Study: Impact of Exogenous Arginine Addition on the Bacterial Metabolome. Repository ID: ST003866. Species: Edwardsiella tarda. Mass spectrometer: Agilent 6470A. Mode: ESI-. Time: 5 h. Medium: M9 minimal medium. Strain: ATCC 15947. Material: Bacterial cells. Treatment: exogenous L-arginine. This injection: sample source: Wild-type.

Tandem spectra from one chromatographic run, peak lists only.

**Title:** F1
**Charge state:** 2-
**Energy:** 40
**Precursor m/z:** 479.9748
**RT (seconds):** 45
m/z,INTENSITY
218.3453,100
99.9247,44
435.9661,37
78.9582,32
134.0462,28
218.3723,26
146.9376,25
102.9476,20
190.9284,20
435.4667,19
277.7919,14
367.7360,13
375.0115,13
500.3801,12
//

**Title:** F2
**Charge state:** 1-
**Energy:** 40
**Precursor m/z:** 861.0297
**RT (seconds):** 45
m/z,INTENSITY
221.1190,100
324.8011,28
751.3637,26
310.8209,24
292.8105,24
701.5344,23
506.9434,22
625.9744,21
615.5661,21
342.0870,20
99.1142,20
86.9336,19
//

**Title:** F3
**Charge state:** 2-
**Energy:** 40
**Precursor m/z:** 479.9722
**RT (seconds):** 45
m/z,INTENSITY
99.9245,100
78.9579,85
146.9380,62
134.0459,61
218.2525,60
435.9664,60
218.2940,58
102.9474,50
224.7524,49
590.1877,36
181.8285,35
148.0147,32
195.5666,31
104.8764,30
//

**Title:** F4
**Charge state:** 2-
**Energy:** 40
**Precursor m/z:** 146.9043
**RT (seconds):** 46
m/z,INTENSITY
102.9476,100
87.9241,59
58.9577,17
218.5264,10
105.9347,5
90.9325,5
103.9192,5
123.9454,4
//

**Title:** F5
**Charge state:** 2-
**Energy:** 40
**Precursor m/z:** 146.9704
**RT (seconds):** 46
m/z,INTENSITY
102.9476,100
87.9241,60
58.9577,19
218.5805,6
105.9347,5
103.9191,5
90.9322,5
218.5527,4
123.9455,4
//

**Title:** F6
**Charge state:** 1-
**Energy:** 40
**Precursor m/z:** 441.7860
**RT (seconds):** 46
m/z,INTENSITY
218.6352,100
99.9248,24
283.8019,19
186.5100,15
268.3049,14
67.8503,14
303.4527,13
70.2706,13
54.8342,13
70.2754,12
89.7088,11
68.4935,11
78.4418,11
79.1622,10
//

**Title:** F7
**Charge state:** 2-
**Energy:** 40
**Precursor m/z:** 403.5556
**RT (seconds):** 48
m/z,INTENSITY
78.9579,100
217.8378,44
267.2321,43
217.8652,38
134.0463,31
99.9246,29
102.9478,23
199.8508,19
146.9378,18
190.9273,16
158.9248,13
403.5570,10
728.1504,10
215.8459,10
//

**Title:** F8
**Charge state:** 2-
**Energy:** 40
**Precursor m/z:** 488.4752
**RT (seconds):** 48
m/z,INTENSITY
218.2063,100
146.9378,30
102.9476,29
435.4661,27
78.9579,26
190.9281,25
134.0460,24
218.1804,24
99.9247,15
848.0582,13
709.1371,13
846.3831,13
571.3428,12
652.7173,12
//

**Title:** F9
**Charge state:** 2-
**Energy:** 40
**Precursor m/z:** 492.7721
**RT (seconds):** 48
m/z,INTENSITY
267.2339,100
218.1968,71
424.7839,58
224.7578,44
152.9940,40
336.8025,35
218.1592,32
224.7798,32
78.9576,32
146.8828,32
99.9247,32
190.8731,31
332.4534,31
599.8486,29
//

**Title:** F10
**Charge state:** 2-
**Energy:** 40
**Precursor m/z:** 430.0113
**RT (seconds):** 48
m/z,INTENSITY
78.9579,100
218.7122,25
99.9247,6
230.8550,4
781.0688,4
735.2625,3
531.5916,3
65.9794,3
403.1901,3
360.9721,3
109.5668,3
80.7250,3
162.0977,3
72.2944,3
//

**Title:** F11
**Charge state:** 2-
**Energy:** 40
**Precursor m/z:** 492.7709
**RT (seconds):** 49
m/z,INTENSITY
219.0537,100
267.2334,75
424.7767,29
336.8055,24
438.6185,20
99.9249,19
662.9238,18
203.3644,17
802.0572,16
127.2850,16
303.4695,16
86.1503,16
352.7993,16
111.5332,15
//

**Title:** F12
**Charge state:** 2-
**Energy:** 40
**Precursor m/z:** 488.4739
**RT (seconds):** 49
m/z,INTENSITY
218.3861,100
134.0461,32
78.9580,31
190.9279,26
218.3603,25
435.4621,23
146.9381,20
102.9474,19
99.9246,15
136.9084,15
352.8567,14
402.0851,14
91.9889,13
729.0305,12
//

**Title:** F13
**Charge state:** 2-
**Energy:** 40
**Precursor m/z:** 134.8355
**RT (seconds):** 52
m/z,INTENSITY
134.8331,100
219.9704,60
//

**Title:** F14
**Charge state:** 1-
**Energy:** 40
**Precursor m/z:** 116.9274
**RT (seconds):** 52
m/z,INTENSITY
116.9277,100
99.9246,18
100.9250,1
//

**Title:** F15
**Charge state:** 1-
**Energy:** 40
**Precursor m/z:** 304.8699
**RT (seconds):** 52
m/z,INTENSITY
118.9424,100
158.9774,97
162.9329,69
103.9193,65
130.9824,59
260.8788,45
101.9238,45
74.9527,43
87.9242,43
99.9244,37
246.8111,37
191.8646,32
174.9547,30
130.9426,25
//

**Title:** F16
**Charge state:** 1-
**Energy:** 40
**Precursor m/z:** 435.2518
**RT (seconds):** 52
m/z,INTENSITY
267.2329,100
99.9250,88
78.9578,38
224.7579,26
435.2550,26
224.7797,23
115.9201,22
188.8580,21
204.9464,16
311.2212,16
100.9717,14
//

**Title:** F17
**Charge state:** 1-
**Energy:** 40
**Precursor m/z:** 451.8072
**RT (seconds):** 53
m/z,INTENSITY
221.0637,100
99.9247,53
283.2276,40
102.9473,27
103.9193,21
137.9057,19
//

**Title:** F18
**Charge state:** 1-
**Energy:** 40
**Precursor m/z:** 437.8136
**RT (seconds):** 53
m/z,INTENSITY
218.2008,100
269.2127,25
99.9243,23
103.9191,17
78.9577,16
251.0628,11
78.0771,10
308.0788,10
202.2280,9
188.0342,9
303.1405,9
148.9976,9
//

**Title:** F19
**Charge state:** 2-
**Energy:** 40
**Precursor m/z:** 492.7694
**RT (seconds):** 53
m/z,INTENSITY
219.3215,100
267.2336,43
424.7878,26
336.8049,26
99.9252,21
86.2974,13
137.4583,13
106.6716,12
91.6753,12
//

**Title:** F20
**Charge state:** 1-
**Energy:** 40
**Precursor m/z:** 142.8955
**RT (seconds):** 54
m/z,INTENSITY
98.9059,100
75.0073,95
109.5842,48
78.9137,39
73.5630,39
//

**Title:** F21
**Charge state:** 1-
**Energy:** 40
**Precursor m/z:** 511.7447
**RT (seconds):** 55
m/z,INTENSITY
218.0867,100
297.8262,60
218.0480,40
87.9239,39
475.4195,34
287.9883,32
224.7821,30
149.1555,29
//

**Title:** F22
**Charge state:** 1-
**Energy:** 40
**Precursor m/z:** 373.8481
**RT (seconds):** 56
m/z,INTENSITY
220.0745,100
220.1011,84
99.9245,46
339.0602,34
134.1251,28
199.8498,27
194.9836,26
208.1719,24
//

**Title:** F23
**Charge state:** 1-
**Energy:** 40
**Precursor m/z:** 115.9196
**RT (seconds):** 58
m/z,INTENSITY
99.9247,100
115.9196,47
//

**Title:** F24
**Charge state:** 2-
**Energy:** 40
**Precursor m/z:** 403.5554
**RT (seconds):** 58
m/z,INTENSITY
78.9578,100
267.2330,65
99.9247,42
218.9227,32
205.8617,21
146.9372,21
134.0464,20
215.8451,20
224.7533,19
744.6409,16
102.9475,16
119.3663,15
554.3398,15
97.4748,14
//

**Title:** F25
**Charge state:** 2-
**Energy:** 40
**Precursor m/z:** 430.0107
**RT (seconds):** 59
m/z,INTENSITY
78.9578,100
218.7250,30
99.9246,6
179.6225,4
398.0369,3
133.7429,3
59.8089,3
149.4711,3
//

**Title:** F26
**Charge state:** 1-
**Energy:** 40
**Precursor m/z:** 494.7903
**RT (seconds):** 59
m/z,INTENSITY
219.1457,100
99.9249,25
162.9327,16
118.9424,16
102.9480,15
89.9377,15
146.9375,15
273.0149,13
74.0157,12
//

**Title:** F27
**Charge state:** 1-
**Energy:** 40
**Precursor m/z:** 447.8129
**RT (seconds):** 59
m/z,INTENSITY
221.2352,100
99.9242,62
401.8063,31
199.8503,22
431.9543,22
343.9359,21
196.1022,19
50.9993,17
//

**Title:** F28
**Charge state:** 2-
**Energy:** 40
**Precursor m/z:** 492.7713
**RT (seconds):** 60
m/z,INTENSITY
221.3713,100
267.2330,93
424.7864,65
308.8088,38
336.8047,32
441.4157,28
295.2623,27
174.8784,26
732.4585,25
805.9905,25
877.0140,25
299.7577,24
947.4401,24
74.2820,23
//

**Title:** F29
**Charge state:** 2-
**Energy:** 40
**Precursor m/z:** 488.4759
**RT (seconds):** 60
m/z,INTENSITY
218.8629,100
134.0462,38
102.9477,29
146.9376,28
435.4579,22
78.9576,22
363.7844,16
595.0145,16
433.6156,15
233.2944,14
80.3433,12
//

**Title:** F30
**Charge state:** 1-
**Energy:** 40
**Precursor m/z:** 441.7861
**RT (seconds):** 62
m/z,INTENSITY
218.1732,100
283.8006,25
99.9243,14
366.0080,12
330.2909,11
307.7994,11
51.8958,10
//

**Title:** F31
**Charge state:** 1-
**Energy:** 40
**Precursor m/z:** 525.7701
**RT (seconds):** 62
m/z,INTENSITY
217.9950,100
224.7705,52
224.7471,36
63.0698,34
218.0404,33
423.0555,32
314.8876,31
306.8810,30
//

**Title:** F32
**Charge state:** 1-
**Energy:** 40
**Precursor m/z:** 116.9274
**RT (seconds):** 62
m/z,INTENSITY
116.9277,100
99.9246,18
100.9246,1
//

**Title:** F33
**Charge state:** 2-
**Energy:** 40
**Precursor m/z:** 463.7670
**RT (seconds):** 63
m/z,INTENSITY
267.2324,100
283.8010,27
218.3972,22
523.0316,13
125.2270,12
224.7556,12
218.4407,11
218.3498,10
93.2368,9
66.7082,9
//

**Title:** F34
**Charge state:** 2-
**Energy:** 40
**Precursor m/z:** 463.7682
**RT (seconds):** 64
m/z,INTENSITY
267.2326,100
218.1318,65
218.1590,35
283.8014,26
303.4532,16
279.7704,13
395.7837,13
583.0860,10
200.0419,10
78.9575,9
83.7706,9
91.3091,8
124.8937,8
115.1997,8
//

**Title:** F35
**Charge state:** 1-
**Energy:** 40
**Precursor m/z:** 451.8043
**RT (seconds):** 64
m/z,INTENSITY
99.9246,100
224.7671,86
283.2287,80
410.1208,51
52.9931,48
366.2947,48
215.8009,47
91.1033,45
//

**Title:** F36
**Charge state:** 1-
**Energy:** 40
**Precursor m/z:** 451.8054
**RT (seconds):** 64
m/z,INTENSITY
218.2269,100
99.9240,26
218.2529,25
283.2265,15
126.9948,12
102.9475,12
//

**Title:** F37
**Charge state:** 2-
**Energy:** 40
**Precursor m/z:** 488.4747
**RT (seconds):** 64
m/z,INTENSITY
218.8684,100
134.0460,32
146.9379,21
342.8242,19
435.4610,17
102.9480,17
78.9579,14
607.0043,13
191.9158,12
310.9007,12
190.9275,11
136.9084,11
69.9901,11
96.4590,11
//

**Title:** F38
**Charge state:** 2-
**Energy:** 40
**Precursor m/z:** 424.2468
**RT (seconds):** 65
m/z,INTENSITY
227.2016,100
219.6626,85
356.8294,40
268.8511,37
424.2487,34
224.8600,32
99.9244,19
312.8398,17
287.7707,15
218.6888,14
577.7807,13
525.0291,13
762.8760,13
89.4406,13
//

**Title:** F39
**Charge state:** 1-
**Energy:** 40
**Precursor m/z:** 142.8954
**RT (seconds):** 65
m/z,INTENSITY
75.0074,100
98.9057,61
84.6878,41
107.5246,35
131.4946,35
//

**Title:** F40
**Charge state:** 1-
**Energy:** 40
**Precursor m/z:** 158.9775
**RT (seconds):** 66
m/z,INTENSITY
130.9825,100
102.9875,37
86.9926,13
70.9977,8
114.9877,8
158.9775,6
61.9871,4
131.9836,4
127.8691,2
//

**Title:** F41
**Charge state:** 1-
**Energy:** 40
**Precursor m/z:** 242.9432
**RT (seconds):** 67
m/z,INTENSITY
174.9552,100
146.9601,80
118.9651,16
122.8927,3
174.9927,2
//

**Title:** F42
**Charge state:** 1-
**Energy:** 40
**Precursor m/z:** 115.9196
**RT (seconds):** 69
m/z,INTENSITY
99.9247,100
115.9196,65
//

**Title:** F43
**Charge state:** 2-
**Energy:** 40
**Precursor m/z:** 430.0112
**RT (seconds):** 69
m/z,INTENSITY
78.9578,100
217.8903,38
217.8636,29
250.0254,7
315.7879,7
103.9188,7
700.6011,7
99.9252,7
542.8480,6
93.1072,6
355.3608,6
199.0757,6
111.0150,5
130.9318,5
//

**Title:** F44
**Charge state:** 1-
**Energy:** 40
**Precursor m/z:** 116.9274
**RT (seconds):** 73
m/z,INTENSITY
116.9277,100
99.9246,17
100.9247,1
//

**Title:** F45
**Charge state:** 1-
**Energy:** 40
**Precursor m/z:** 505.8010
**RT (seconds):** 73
m/z,INTENSITY
219.1728,100
437.8139,23
90.1203,16
307.8538,16
393.8227,15
103.9189,14
452.0410,14
402.0846,12
87.9244,12
367.8777,12
//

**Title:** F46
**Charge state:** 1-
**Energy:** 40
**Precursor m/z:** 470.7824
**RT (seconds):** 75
m/z,INTENSITY
358.8510,100
470.7830,33
224.7638,30
360.3130,28
146.9597,25
379.0752,24
258.7316,22
246.1264,21
273.3349,20
//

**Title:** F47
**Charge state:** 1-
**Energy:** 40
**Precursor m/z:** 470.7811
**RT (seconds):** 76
m/z,INTENSITY
218.2182,100
358.8484,44
470.7870,30
460.8058,15
442.7856,14
322.2314,12
62.0892,12
271.0543,11
//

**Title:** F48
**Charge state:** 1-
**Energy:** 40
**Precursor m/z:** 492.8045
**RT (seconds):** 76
m/z,INTENSITY
218.2014,100
218.2275,34
356.8311,33
336.8023,22
267.2354,20
352.8022,17
308.8111,16
178.2289,13
351.8984,13
360.7791,13
92.9707,12
//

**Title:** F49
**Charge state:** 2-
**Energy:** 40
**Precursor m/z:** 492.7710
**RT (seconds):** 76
m/z,INTENSITY
218.1839,100
356.8318,86
268.8520,66
312.8427,60
218.2242,51
224.7582,48
267.2327,46
533.6564,44
224.8622,40
352.8049,38
218.1382,38
817.8913,37
523.0776,37
72.4581,34
//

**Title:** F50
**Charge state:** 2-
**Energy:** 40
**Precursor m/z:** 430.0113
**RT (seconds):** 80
m/z,INTENSITY
78.9578,100
220.0406,40
96.0899,8
244.8587,7
354.1633,7
321.7852,7
276.8712,7
199.8521,6
//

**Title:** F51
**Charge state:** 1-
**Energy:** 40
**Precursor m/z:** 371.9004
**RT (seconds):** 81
m/z,INTENSITY
99.9247,100
103.9190,47
285.1335,45
106.9890,32
//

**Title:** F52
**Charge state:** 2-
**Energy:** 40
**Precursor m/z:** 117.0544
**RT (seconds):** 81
m/z,INTENSITY
99.9246,100
100.9247,9
218.4699,7
//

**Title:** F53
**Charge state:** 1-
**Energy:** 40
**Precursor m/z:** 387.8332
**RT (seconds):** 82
m/z,INTENSITY
99.9247,100
59.0126,70
255.8274,55
161.0431,48
78.9577,47
58.0273,47
85.1201,43
293.8087,43
//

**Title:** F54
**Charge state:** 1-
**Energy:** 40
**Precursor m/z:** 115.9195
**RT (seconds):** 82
m/z,INTENSITY
99.9247,100
115.9197,56
//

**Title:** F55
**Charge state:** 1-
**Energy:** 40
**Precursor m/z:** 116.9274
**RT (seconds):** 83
m/z,INTENSITY
116.9277,100
99.9246,18
100.9248,1
//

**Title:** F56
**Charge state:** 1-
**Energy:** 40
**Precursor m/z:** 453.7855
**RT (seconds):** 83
m/z,INTENSITY
221.2695,100
307.8564,43
103.9185,37
271.8379,27
445.2363,22
143.1409,22
//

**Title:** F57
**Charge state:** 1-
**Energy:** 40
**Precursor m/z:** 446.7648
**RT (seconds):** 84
m/z,INTENSITY
220.4541,100
220.4282,72
99.9245,49
186.7137,32
282.7907,31
71.3993,30
70.9434,30
65.6905,30
//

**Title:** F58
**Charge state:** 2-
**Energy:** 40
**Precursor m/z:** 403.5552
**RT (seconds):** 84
m/z,INTENSITY
267.2320,100
78.9577,92
221.2289,67
99.9249,29
377.2761,22
205.8608,21
56.9527,21
163.6262,20
537.5405,20
267.2012,18
85.7731,18
76.8121,18
67.4384,17
90.6853,17
//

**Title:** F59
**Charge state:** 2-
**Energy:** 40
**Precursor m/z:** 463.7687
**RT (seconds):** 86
m/z,INTENSITY
267.2323,100
219.3876,43
219.4144,38
283.8021,27
918.3275,15
214.4725,14
151.5747,12
125.0634,12
125.9837,11
161.4827,11
110.7346,11
77.3494,11
70.9229,10
//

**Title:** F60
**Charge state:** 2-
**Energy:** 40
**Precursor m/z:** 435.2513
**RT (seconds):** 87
m/z,INTENSITY
218.5436,100
267.2334,68
435.2543,26
78.9575,14
148.9224,13
830.2655,12
79.6162,12
254.2342,12
398.6445,11
120.7656,10
//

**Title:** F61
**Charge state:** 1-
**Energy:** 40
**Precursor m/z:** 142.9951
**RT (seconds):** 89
m/z,INTENSITY
75.0076,100
114.9874,6
78.5341,2
//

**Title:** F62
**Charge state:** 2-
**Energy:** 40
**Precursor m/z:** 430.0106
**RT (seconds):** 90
m/z,INTENSITY
78.9578,100
219.8415,27
219.8154,22
781.0641,12
453.4033,9
726.8070,8
99.9249,8
89.0197,8
661.0771,8
232.7603,7
586.7896,7
66.7212,6
83.7822,6
96.1680,6
//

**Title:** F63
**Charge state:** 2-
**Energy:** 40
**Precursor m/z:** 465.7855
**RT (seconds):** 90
m/z,INTENSITY
219.6389,100
268.2360,76
102.9477,24
78.9580,22
81.8012,18
655.1776,18
99.9240,17
115.9190,15
266.1100,15
140.3417,14
197.2958,14
149.5868,14
168.8158,13
112.7623,13
//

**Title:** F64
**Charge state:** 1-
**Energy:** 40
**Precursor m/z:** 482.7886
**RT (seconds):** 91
m/z,INTENSITY
220.0481,100
218.8682,24
174.9559,20
207.1185,15
311.2716,15
102.9480,14
//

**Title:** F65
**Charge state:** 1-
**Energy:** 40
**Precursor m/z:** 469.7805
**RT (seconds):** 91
m/z,INTENSITY
221.7545,100
178.1400,30
253.0133,27
60.0427,26
//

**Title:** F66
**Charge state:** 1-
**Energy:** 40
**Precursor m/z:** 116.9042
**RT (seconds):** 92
m/z,INTENSITY
99.9246,100
116.9031,8
100.9248,7
//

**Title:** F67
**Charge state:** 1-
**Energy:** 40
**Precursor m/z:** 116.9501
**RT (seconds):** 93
m/z,INTENSITY
99.9246,100
100.9247,8
116.9486,7
//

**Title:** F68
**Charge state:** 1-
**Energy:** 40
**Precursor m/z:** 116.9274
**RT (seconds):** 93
m/z,INTENSITY
116.9277,100
99.9246,18
100.9247,1
//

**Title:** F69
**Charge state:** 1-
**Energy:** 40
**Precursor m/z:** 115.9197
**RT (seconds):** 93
m/z,INTENSITY
99.9247,100
115.9197,64
//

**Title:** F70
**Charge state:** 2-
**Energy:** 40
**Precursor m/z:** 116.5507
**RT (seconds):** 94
m/z,INTENSITY
99.9247,100
218.4244,5
//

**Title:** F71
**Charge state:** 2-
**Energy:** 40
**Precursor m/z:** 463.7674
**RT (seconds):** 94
m/z,INTENSITY
267.2321,100
220.5586,53
395.7766,17
283.8007,16
101.9138,13
146.1256,12
138.1409,11
134.1187,11
//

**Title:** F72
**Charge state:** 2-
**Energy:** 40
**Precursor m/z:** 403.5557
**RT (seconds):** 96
m/z,INTENSITY
267.2325,100
78.9579,93
220.8559,87
99.9250,27
134.0469,25
190.5215,18
112.2270,16
127.0321,15
//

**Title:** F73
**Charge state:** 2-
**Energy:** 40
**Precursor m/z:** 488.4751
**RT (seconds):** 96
m/z,INTENSITY
218.2397,100
224.7659,93
218.1901,67
146.9370,57
901.4938,53
637.7944,52
99.9245,51
224.7882,51
72.9278,50
186.1800,50
379.7561,50
586.1198,49
218.2935,46
90.7458,45
//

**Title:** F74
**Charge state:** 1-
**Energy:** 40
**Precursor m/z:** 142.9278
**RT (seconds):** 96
m/z,INTENSITY
75.0076,100
113.9252,13
99.9248,13
122.8455,8
//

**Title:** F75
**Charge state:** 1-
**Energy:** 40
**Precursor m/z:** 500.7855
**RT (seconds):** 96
m/z,INTENSITY
218.1452,100
224.7668,66
352.8531,60
102.9481,58
218.1903,42
249.0895,41
332.9953,36
180.8150,32
//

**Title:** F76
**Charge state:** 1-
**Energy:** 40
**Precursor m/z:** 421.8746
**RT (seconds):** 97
m/z,INTENSITY
220.2819,100
253.2179,57
307.8557,43
353.8535,35
103.9196,34
102.9474,31
201.8507,24
51.0718,24
222.8695,24
124.1332,22
124.0170,22
87.1175,20
//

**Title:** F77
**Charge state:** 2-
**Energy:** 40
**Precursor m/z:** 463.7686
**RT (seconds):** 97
m/z,INTENSITY
267.2330,100
221.7650,43
283.8016,27
221.7429,15
78.9580,15
734.5709,12
361.5454,12
194.4797,12
454.0937,11
903.7697,11
159.6633,10
72.1349,10
93.2773,10
370.8546,10
//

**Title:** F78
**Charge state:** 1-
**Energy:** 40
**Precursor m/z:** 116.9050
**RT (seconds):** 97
m/z,INTENSITY
99.9246,100
100.9248,9
116.9076,9
//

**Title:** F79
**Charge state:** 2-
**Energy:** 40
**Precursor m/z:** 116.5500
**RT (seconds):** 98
m/z,INTENSITY
99.9246,100
100.9248,4
//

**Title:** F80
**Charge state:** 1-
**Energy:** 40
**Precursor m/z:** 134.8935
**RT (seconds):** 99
m/z,INTENSITY
134.8935,100
99.9245,4
117.9176,1
75.0076,1
//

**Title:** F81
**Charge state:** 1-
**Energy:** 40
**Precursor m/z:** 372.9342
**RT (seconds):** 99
m/z,INTENSITY
221.5285,100
146.9373,63
72.5656,30
102.9470,28
70.4654,25
247.6713,24
103.2714,22
99.0985,22
64.4286,20
//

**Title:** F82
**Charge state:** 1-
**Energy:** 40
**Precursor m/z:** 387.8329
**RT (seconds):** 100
m/z,INTENSITY
221.5341,100
359.8394,33
255.8277,32
62.6344,29
99.9248,29
211.3123,26
139.7545,25
//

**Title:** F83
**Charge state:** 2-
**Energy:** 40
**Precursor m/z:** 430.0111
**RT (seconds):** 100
m/z,INTENSITY
78.9578,100
221.0225,37
781.0643,10
99.9244,9
299.2239,7
511.3738,7
71.2070,6
215.6663,6
184.0901,6
75.6600,6
111.8243,6
91.1723,6
154.6621,5
//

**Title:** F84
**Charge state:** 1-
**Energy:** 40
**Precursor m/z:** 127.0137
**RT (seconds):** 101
m/z,INTENSITY
127.0134,100
100.0390,10
//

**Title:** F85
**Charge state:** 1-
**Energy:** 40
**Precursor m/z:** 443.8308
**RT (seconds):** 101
m/z,INTENSITY
307.8568,100
303.9332,66
435.0824,55
423.0654,55
368.3488,52
//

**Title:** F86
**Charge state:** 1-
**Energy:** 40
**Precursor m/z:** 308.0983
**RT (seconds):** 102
m/z,INTENSITY
103.9189,100
261.8911,43
87.9241,39
193.8598,38
218.9395,34
243.8792,32
217.8595,24
175.8491,22
173.8697,22
195.8760,19
263.8659,19
189.8647,17
249.8112,16
87.0074,14
//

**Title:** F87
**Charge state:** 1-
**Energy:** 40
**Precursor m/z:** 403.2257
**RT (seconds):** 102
m/z,INTENSITY
78.9577,100
267.2339,97
134.0461,30
403.2260,23
99.9243,19
103.9852,18
267.2021,17
268.7924,15
//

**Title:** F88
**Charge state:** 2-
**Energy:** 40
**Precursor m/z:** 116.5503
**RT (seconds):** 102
m/z,INTENSITY
99.9246,100
220.7973,4
100.9251,3
//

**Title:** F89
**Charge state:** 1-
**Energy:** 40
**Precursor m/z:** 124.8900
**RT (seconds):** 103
m/z,INTENSITY
124.8915,100
97.0290,23
96.9594,21
60.0869,17
62.0513,15
//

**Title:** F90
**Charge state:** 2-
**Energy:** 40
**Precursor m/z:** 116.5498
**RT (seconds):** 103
m/z,INTENSITY
99.9246,100
//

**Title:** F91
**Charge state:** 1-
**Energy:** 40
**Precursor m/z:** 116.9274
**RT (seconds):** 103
m/z,INTENSITY
116.9277,100
99.9246,16
100.9249,1
//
